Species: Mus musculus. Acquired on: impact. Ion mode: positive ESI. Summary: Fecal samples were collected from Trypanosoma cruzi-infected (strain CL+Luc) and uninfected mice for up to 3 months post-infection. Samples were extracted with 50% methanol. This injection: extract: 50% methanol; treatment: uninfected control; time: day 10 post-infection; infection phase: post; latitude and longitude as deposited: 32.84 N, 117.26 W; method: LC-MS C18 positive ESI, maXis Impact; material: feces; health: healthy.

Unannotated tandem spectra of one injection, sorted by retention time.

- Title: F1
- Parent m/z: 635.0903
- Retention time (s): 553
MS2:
87.051:3
99.087:4
117.096:12
133.091:5
175.136:7
233.179:3
313.201:5
331.210:5
349.188:5
389.251:11
407.227:5
418.256:5
447.290:14
476.299:4
505.334:13
523.313:4
563.374:10
581.353:5
621.418:7
632.159:5
632.412:4
635.090:100
END

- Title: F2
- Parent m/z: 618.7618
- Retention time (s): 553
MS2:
87.047:26
99.086:25
117.096:100
133.089:47
157.127:30
175.138:47
177.118:28
233.180:27
305.160:25
313.202:30
331.211:36
389.256:66
447.295:100
454.290:32
483.307:24
491.320:27
505.334:69
537.329:31
563.377:49
595.369:41
615.403:24
615.743:32
END

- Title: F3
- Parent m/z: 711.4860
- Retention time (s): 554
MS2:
87.049:39
89.066:26
99.086:57
115.080:34
117.097:100
133.090:57
144.082:42
157.126:52
175.137:76
177.116:58
233.180:37
477.300:27
507.316:29
521.329:29
535.347:28
563.385:26
637.416:25
653.412:27
707.799:30
708.132:52
708.465:43
709.470:37
END

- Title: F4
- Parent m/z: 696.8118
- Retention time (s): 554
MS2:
87.051:36
89.066:45
99.085:51
115.080:54
117.096:100
133.090:80
175.137:93
177.117:39
233.178:40
389.248:35
391.233:30
393.213:32
407.228:32
435.262:38
447.292:38
521.333:29
593.388:32
653.416:35
681.442:31
693.453:39
693.789:63
694.124:35
END

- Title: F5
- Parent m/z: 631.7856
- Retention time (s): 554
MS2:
115.080:15
117.096:33
133.091:19
144.083:15
157.126:12
175.137:29
177.117:18
233.179:16
313.203:14
331.210:17
349.188:32
389.252:41
407.228:22
418.256:11
447.292:51
505.333:50
563.376:43
581.354:16
621.420:23
629.411:84
629.746:100
630.077:63
END

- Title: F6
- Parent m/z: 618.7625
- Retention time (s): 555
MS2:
81.037:27
87.050:31
89.066:30
99.086:36
117.097:96
133.091:41
157.126:33
175.138:48
305.160:27
313.200:32
331.213:35
363.201:37
371.243:33
389.256:81
421.246:43
447.295:99
454.287:29
505.338:100
537.325:30
563.380:55
595.369:39
615.404:38
END

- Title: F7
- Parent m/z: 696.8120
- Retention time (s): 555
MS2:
89.065:63
99.086:47
115.080:45
117.096:100
133.091:96
144.083:38
157.128:53
175.137:76
177.117:50
233.180:47
389.248:36
410.266:30
419.265:30
447.292:34
491.316:32
505.332:31
521.333:30
535.348:29
637.417:35
693.453:52
693.791:45
694.124:40
END

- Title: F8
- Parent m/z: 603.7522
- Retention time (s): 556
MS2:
87.049:31
89.066:27
99.085:25
117.096:77
133.091:44
175.137:41
313.203:35
331.213:39
371.241:29
374.229:26
377.215:37
389.253:82
403.253:31
435.258:26
447.295:100
448.295:28
490.316:29
493.301:36
505.336:77
551.343:43
563.377:54
601.066:29
END

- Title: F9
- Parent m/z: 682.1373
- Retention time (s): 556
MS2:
89.066:56
99.087:60
115.081:54
117.095:93
133.090:73
157.127:54
175.137:100
177.116:67
233.179:62
405.250:41
419.260:39
447.279:44
463.284:37
505.331:36
609.385:45
621.419:36
637.418:43
639.394:37
651.433:43
678.782:82
679.118:91
679.453:95
END

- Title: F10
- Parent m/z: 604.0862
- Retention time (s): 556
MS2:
89.065:29
115.080:35
117.096:89
133.091:43
157.126:35
175.139:54
233.179:50
313.204:40
331.214:41
377.215:37
389.255:100
403.256:31
432.275:35
435.261:35
447.294:92
461.298:29
490.313:28
505.336:72
506.338:34
551.346:48
563.378:74
601.061:30
END

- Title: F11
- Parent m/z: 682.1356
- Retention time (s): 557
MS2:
87.050:50
89.064:40
99.086:29
115.080:45
117.096:100
133.091:85
157.128:59
175.138:68
177.116:40
233.179:31
377.217:26
389.253:31
447.290:44
477.306:34
505.331:30
563.371:27
579.377:26
637.418:25
667.427:33
678.781:39
679.120:54
679.453:67
END

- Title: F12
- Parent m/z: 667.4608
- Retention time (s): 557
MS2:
87.050:64
89.066:44
99.085:45
115.080:43
117.096:96
133.091:94
157.127:52
175.136:65
177.119:36
233.179:37
377.215:30
391.235:32
405.247:35
477.306:30
505.340:29
507.318:38
535.347:30
609.382:30
637.415:36
664.106:77
664.442:100
664.777:52
END
